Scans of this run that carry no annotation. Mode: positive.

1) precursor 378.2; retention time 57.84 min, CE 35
136.0 90
137.2 234
155.6 205
161.2 620
166.9 284
193.3 163
216.4 753
231.2 222
288.3 244
292.5 81
325.2 305
328.6 100
343.0 819
346.9 222
361.2 1000

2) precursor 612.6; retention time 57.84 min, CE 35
415.0 902
488.0 1000
494.7 502

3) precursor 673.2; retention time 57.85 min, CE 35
451.3 100
520.8 73
577.3 144
583.7 1000
588.3 447
630.2 323
655.1 593

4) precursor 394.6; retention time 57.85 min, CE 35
168.9 55
235.1 53
239.4 80
248.7 69
319.3 54
345.3 152
352.9 233
357.9 183
371.5 281
376.2 358
377.3 1000

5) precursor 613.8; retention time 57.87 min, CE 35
244.6 1000
555.0 988

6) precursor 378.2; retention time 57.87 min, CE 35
142.9 110
144.5 189
151.1 157
199.1 235
215.1 142
225.0 375
235.1 306
262.1 290
288.2 71
289.2 1000
305.4 260
328.9 259
343.4 182
359.8 180
360.8 220
361.5 183

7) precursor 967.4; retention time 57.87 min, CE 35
415.6 1000
967.2 967

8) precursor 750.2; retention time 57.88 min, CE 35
599.3 1000

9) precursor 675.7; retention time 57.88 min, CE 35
579.7 223
615.7 514
629.3 174
630.0 1000
658.3 857

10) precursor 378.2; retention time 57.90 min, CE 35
119.1 195
139.2 263
144.9 430
155.0 168
165.3 110
185.0 262
199.3 95
221.3 154
256.8 113
284.9 221
292.3 81
307.3 241
315.2 255
318.9 81
328.7 172
342.3 349
343.0 542
346.8 103
352.3 250
360.3 439
361.1 1000
369.4 453

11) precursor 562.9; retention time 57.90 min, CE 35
198.9 371
341.4 195
438.4 1000
513.4 129
527.5 73

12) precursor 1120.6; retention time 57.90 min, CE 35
515.8 1000
641.2 712
758.0 507
1103.0 255

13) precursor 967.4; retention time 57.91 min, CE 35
341.1 573
481.6 1000

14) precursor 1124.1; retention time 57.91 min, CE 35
500.1 214
963.1 198
1021.3 1000
1084.5 496
1097.0 349

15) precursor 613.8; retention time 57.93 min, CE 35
408.3 177
415.2 206
455.2 1000
513.9 192
534.0 234
549.2 756
569.7 321
571.4 887
577.6 597
596.2 497
596.9 427

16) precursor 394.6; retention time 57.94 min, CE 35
119.2 80
123.0 86
159.0 56
193.1 95
303.0 36
305.1 50
310.3 83
337.5 236
345.3 45
349.2 51
353.0 162
365.9 33
376.3 322
377.3 1000

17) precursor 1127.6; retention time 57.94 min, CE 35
440.6 946
963.2 1000

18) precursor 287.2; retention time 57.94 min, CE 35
177.0 97
193.2 341
198.4 418
227.3 115
251.1 315
269.1 1000

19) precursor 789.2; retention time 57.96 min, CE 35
332.3 271
688.7 237
700.4 118
743.8 1000

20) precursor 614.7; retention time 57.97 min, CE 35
432.2 547
528.8 1000

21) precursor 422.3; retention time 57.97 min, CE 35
141.3 128
181.2 261
243.2 194
265.9 97
277.1 83
281.0 216
306.2 350
359.3 186
369.0 75
379.9 180
387.2 1000
391.0 172
404.5 351
405.4 135
413.3 276

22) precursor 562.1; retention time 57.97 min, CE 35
225.1 338
257.2 365
286.2 311
300.5 340
313.1 521
315.2 296
440.0 465
467.8 128
501.6 718
515.6 598
542.8 227
543.4 381
544.2 1000

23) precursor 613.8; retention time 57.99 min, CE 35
317.0 945
559.2 284
585.5 1000
595.5 739

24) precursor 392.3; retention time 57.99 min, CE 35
147.2 372
149.2 1000
150.0 517
166.8 843
280.2 383
333.6 372
343.2 212
357.0 187
373.9 494
374.6 253

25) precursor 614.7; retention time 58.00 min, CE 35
186.1 386
315.1 345
367.1 446
411.2 808
415.0 1000
493.9 264
567.6 205
569.3 790
591.6 599

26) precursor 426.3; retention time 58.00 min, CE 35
256.3 483
260.9 1000
268.2 241
392.2 143
408.4 819

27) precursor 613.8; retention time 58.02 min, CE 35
177.1 585
436.0 188
471.3 266
596.7 1000

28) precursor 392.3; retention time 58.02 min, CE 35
112.7 185
137.3 79
145.0 116
148.9 1000
149.8 208
157.0 268
172.8 122
178.9 179
201.2 298
221.5 295
259.3 328
278.2 150
280.2 564
333.6 65
342.8 86
351.1 93
357.2 379
361.3 128
361.9 143
373.9 179
374.6 225
380.9 72

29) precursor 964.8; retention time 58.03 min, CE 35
334.5 1000
774.8 777

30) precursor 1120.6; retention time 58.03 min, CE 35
625.6 1000

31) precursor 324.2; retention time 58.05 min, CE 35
212.2 56
268.2 1000

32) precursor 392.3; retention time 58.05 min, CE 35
132.3 75
139.1 69
149.0 85
150.0 208
158.9 164
163.2 89
166.9 84
168.1 97
205.0 79
253.1 286
257.0 163
260.4 180
261.5 150
278.9 153
280.2 1000
341.1 152
343.3 331
344.3 81
346.1 155
350.9 153
360.7 80
374.4 299

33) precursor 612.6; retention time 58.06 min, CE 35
539.0 1000
567.1 632
594.7 288

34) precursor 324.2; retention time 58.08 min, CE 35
212.1 32
268.2 1000

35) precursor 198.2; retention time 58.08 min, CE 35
66.8 173
68.6 158
71.9 217
78.9 314
81.1 600
83.0 1000
86.0 211
92.9 471
95.0 693
97.1 748
100.1 143
107.0 366
110.2 338
114.1 501
121.0 372
125.0 153
128.1 741
135.3 907
137.8 404
156.1 427
170.2 184
180.2 189

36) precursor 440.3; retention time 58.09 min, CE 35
148.7 90
159.0 174
162.1 124
212.1 72
243.0 262
263.1 124
341.1 144
342.0 90
387.1 171
394.4 60
399.2 1000
404.5 336
421.3 214
422.3 161
423.5 189

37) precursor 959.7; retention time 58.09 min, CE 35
316.2 273
601.3 1000
924.4 408

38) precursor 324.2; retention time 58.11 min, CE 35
212.2 14
268.2 1000

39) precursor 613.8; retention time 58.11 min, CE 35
359.8 168
399.0 427
413.4 437
455.3 88
522.0 523
566.1 281
595.1 183
608.6 1000

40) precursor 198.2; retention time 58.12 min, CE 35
68.9 483
79.1 502
81.0 460
82.0 152
82.9 875
91.1 170
92.9 439
95.0 1000
96.9 743
100.0 287
101.9 99
106.9 611
111.0 486
113.8 217
123.1 461
125.0 385
135.1 206
137.3 183
156.4 299
157.0 219
166.0 267
180.2 600

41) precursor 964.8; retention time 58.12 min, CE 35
491.1 446
792.7 981
859.1 449
881.2 1000

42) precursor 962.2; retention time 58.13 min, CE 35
484.5 1000
786.7 247
921.6 189

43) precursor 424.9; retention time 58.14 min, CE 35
167.9 111
211.9 281
213.9 159
249.1 89
264.2 183
296.4 353
309.0 183
365.4 98
366.2 319
382.2 196
397.5 281
406.3 1000
407.3 580

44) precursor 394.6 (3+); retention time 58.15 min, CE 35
169.1 30
259.4 45
263.2 90
280.3 118
281.0 105
285.0 106
305.1 42
309.2 118
316.6 87
334.5 72
335.3 81
337.4 155
341.5 224
348.3 75
351.3 253
353.2 167
356.4 85
359.0 233
362.4 52
376.2 378
377.3 1000
824.3 157

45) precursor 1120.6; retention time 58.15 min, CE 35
976.1 1000

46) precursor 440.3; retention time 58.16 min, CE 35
155.3 1000
169.1 448
197.0 335
201.1 550
249.5 526
257.2 326
263.0 203
311.3 156
363.4 204
377.4 144
387.1 192
395.1 371
399.5 299
403.4 204
405.0 299
423.1 586
425.8 646

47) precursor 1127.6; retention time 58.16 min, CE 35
388.1 1000

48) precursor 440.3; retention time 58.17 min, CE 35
151.1 299
275.2 211
337.4 340
339.3 304
387.4 1000
396.3 316
405.0 176
422.2 877
431.6 686

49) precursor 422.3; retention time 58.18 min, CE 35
147.1 167
199.2 170
242.9 65
279.1 240
297.2 230
325.4 1000
333.4 240
353.6 199
355.1 268
364.3 542
376.6 209
377.3 968
387.6 169
391.1 84
404.3 244
405.3 635
406.0 115

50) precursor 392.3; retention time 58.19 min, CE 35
113.3 232
123.1 81
126.3 93
135.3 166
144.3 299
149.1 217
150.0 217
164.9 440
166.9 313
168.2 109
175.1 478
193.1 140
249.2 265
261.5 359
277.3 132
280.3 532
283.3 263
296.1 186
343.2 278
357.0 224
374.1 1000
375.1 162

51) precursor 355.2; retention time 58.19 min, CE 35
109.0 11
127.1 17
134.7 52
164.9 13
172.7 64
181.3 25
212.0 24
221.9 34
225.0 37
241.1 15
269.2 38
281.1 13
282.9 67
295.4 15
301.0 80
313.9 427
319.3 24
327.1 74
331.6 86
335.4 30
337.3 1000
338.7 114

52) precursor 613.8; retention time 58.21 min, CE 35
319.9 1000
337.2 546

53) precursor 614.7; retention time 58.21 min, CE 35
175.0 302
199.5 248
415.5 568
503.4 335
546.8 965
568.1 1000
569.3 703
597.4 406
605.8 983

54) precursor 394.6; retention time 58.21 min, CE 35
151.0 62
173.2 159
200.1 58
218.8 28
250.7 125
253.3 39
266.1 138
274.8 47
300.9 116
307.3 81
327.3 47
335.4 82
336.5 151
337.2 243
353.5 120
363.5 108
376.3 177
377.3 1000
378.2 51

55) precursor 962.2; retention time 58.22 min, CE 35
307.2 1000
373.2 521
821.5 928
943.8 485
944.7 918

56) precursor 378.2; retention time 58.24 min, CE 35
119.2 58
121.1 166
123.3 58
151.0 76
156.9 47
182.8 128
200.1 78
227.4 65
243.3 123
251.1 94
257.0 46
268.8 46
277.2 52
289.0 152
294.7 88
315.3 46
317.1 46
320.3 71
343.0 434
354.3 53
360.5 818
361.1 1000

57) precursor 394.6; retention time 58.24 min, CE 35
147.0 62
154.8 123
185.2 198
209.4 38
251.1 96
257.2 145
327.3 234
331.2 392
333.0 103
341.0 68
345.1 151
357.2 163
358.1 138
359.1 186
363.4 79
376.2 369
377.3 1000

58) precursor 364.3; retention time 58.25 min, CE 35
161.2 309
163.2 469
179.8 822
186.1 311
201.0 712
211.0 411
233.1 712
271.3 756
295.1 734
320.4 227
321.1 186
322.9 1000
328.4 428
329.2 675
333.2 159
346.1 432
347.2 555

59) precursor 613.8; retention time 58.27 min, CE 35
220.9 174
234.9 298
251.3 161
323.2 294
325.1 228
443.3 335
473.6 254
505.4 441
547.7 418
552.1 141
554.7 333
568.1 441
605.9 486
613.8 1000

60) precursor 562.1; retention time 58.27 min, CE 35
349.2 373
397.5 196
442.2 861
477.3 1000

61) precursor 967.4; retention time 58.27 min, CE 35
945.0 1000

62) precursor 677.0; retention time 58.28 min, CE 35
579.0 146
644.1 263
658.2 891
659.0 935
668.4 1000
676.6 687

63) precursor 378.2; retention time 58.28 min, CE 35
113.2 137
115.0 214
144.5 873
145.3 444
148.7 639
157.3 580
185.3 284
187.3 246
193.0 518
206.4 425
231.4 230
237.0 168
267.2 198
275.3 458
284.1 442
315.0 457
323.3 239
343.1 1000
346.0 797
357.9 516
360.0 740
361.1 684

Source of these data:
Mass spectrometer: LTQ-FT (Thermo Fisher Scientific)
Sample: blank injection
Project: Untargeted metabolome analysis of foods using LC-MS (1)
